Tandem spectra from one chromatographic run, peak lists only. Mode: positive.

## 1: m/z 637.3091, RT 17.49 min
strong (>30%): 581.2452 637.3063
medium (5-30%): 393.0891 525.1832
weak (<5%): 59.0487 297.2383 337.0225 449.2251 459.2466 582.2474

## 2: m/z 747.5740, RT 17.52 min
strong (>30%): 747.5760
medium (5-30%): 575.4997
weak (<5%): 87.0997 221.1369 247.9878 406.3312 518.7827 735.5684 736.5818 737.5731

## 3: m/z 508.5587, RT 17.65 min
strong (>30%): 508.5588
weak (<5%): 130.1581 327.2058 492.8547

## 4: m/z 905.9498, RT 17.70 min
strong (>30%): 905.9500
medium (5-30%): 901.3477
weak (<5%): 133.0865 397.4166 509.5423 756.4868 756.5540 773.1805 900.6025 901.4765

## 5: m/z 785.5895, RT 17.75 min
strong (>30%): 785.5895
weak (<5%): 184.0721 205.9876 251.2655 388.0511 409.1831 419.3925 627.5205 655.4284 764.2680

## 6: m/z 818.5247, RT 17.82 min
strong (>30%): 818.5229
weak (<5%): 86.0945 184.0689 420.4085 422.4003 481.5086 756.5488 772.5046 786.5989 813.3979

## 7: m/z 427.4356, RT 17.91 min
strong (>30%): 427.4340
medium (5-30%): 339.3447 395.4092
weak (<5%): 283.2775 351.2142 353.3230 395.1701 396.4040 409.8021 411.0001

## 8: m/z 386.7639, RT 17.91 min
strong (>30%): 295.1948
medium (5-30%): 86.0967 296.1982
weak (<5%): 57.0687 95.0854 104.1089

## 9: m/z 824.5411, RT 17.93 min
strong (>30%): 756.5486
medium (5-30%): 81.0329 86.0958 146.9822 478.3360 551.5030 573.4831 697.4787 698.4771 757.5477

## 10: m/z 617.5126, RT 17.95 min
strong (>30%): 617.5137
medium (5-30%): 184.0752 437.3045 478.3327
weak (<5%): 86.0983 113.0955 143.0725 224.1443 470.3929 533.2874

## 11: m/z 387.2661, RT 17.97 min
strong (>30%): 295.1958
medium (5-30%): 86.0963 296.1989
weak (<5%): 71.0841 72.0889 87.0993 124.9996 163.0145 181.0267

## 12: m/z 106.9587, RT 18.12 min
strong (>30%): 74.9311 106.9584
medium (5-30%): 77.0029 77.0183 82.9504 83.9767 97.9593
weak (<5%): 59.0056 105.0120

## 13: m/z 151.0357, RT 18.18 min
strong (>30%): 151.0359
medium (5-30%): 86.9628 116.9862 118.9796 119.0045 120.9860 133.0259 133.0392 134.9570 136.9438

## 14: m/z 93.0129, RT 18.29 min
strong (>30%): 93.0130
medium (5-30%): 75.0028 84.9608
weak (<5%): 60.9525 64.9354 67.9341 68.9814 83.9711 85.0872 90.9965

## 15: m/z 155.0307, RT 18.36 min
strong (>30%): 95.0083 123.0030
medium (5-30%): 75.0030 80.9912 82.9598 90.9029 91.9560 92.9921 124.9635
weak (<5%): 64.9967

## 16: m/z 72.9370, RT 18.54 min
strong (>30%): 55.9333 72.9372
weak (<5%): 55.1196

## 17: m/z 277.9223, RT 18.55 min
strong (>30%): 277.9246
medium (5-30%): 199.8916 224.8904 228.0113 231.9178 238.9149 244.9413 245.8961 245.9321 259.9102

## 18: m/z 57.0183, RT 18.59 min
strong (>30%): 55.0530

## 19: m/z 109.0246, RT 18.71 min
strong (>30%): 79.0139 109.0241
medium (5-30%): 76.9275 84.9613
weak (<5%): 90.9803 107.0089

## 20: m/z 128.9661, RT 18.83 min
strong (>30%): 56.9418 68.9813 84.9610 97.0050
medium (5-30%): 56.9636 72.9376 79.0124 85.0226 100.9317 109.0245

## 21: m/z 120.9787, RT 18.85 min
strong (>30%): 84.9598 88.9530 102.9709 120.9774
medium (5-30%): 93.0119 103.0051 111.9794
weak (<5%): 62.9821 75.0020 92.9009

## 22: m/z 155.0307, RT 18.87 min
strong (>30%): 75.0032 90.9029 92.9925 95.0089 124.9639
medium (5-30%): 64.9972 102.9268 106.9537 123.0026 136.9301

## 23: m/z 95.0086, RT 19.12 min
strong (>30%): 95.0086
medium (5-30%): 75.0024 76.9970 92.9924
weak (<5%): 70.9477

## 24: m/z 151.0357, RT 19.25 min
strong (>30%): 86.9558 103.0141 118.9198 119.0086 133.0262
medium (5-30%): 88.9689 90.9037 100.9331 100.9537 116.9299

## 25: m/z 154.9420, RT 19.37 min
strong (>30%): 123.0044 136.9318 154.9456
medium (5-30%): 76.9969 126.9842 136.9802 137.0168 139.9360 140.9614 145.9506

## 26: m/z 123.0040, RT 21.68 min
strong (>30%): 123.0038
medium (5-30%): 92.9930 95.0077 97.9595 104.9761
weak (<5%): 76.9968 90.9025 94.9523 104.9265 108.9404

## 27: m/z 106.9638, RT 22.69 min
strong (>30%): 59.0082 60.9871 75.0021 88.9532
medium (5-30%): 70.9811 77.0173 78.9847 78.9934 88.9857 89.0182

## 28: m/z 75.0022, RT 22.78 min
strong (>30%): 65.9799 75.0021
medium (5-30%): 51.9903 56.9637
weak (<5%): 52.0181 66.0229 66.7521

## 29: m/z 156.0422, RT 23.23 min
strong (>30%): 56.9419 56.9653 85.9667 96.9936 107.9513 112.0518 118.9198 119.9628 138.9629 156.0382

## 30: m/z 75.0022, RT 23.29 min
strong (>30%): 55.9354 56.9623 57.0314 62.9885
medium (5-30%): 50.5622 50.9707 58.3931 63.0089

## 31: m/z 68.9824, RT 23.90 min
strong (>30%): 69.0449
weak (<5%): 69.0789

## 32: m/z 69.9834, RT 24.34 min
strong (>30%): 69.9848
medium (5-30%): 53.3425
weak (<5%): 53.3525

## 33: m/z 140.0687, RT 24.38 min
strong (>30%): 96.0786 140.0713
medium (5-30%): 53.0006 110.9779
weak (<5%): 82.0052

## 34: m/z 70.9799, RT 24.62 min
strong (>30%): 70.9801
medium (5-30%): 56.9651
weak (<5%): 56.9549

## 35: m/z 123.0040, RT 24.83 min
strong (>30%): 123.0030
medium (5-30%): 60.9846 75.0024 86.9542 86.9956 90.8997 90.9796 95.0088 104.9661 105.0025

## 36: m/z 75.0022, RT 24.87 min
strong (>30%): 74.9315 75.0025 75.0437
medium (5-30%): 74.9510 75.0816
weak (<5%): 75.1050 75.2075 75.3046 75.3347

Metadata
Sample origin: Mus musculus
Instrument: 6545 Q-TOF LC/MS
Material: bronchoalveolar lavage fluid
Health: ARDS
Latitude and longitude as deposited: 40.00 N, 83.02 W
Extract: chloroform-methanol-water (1:3:1)
Treatment: ARDS, LPS
Project: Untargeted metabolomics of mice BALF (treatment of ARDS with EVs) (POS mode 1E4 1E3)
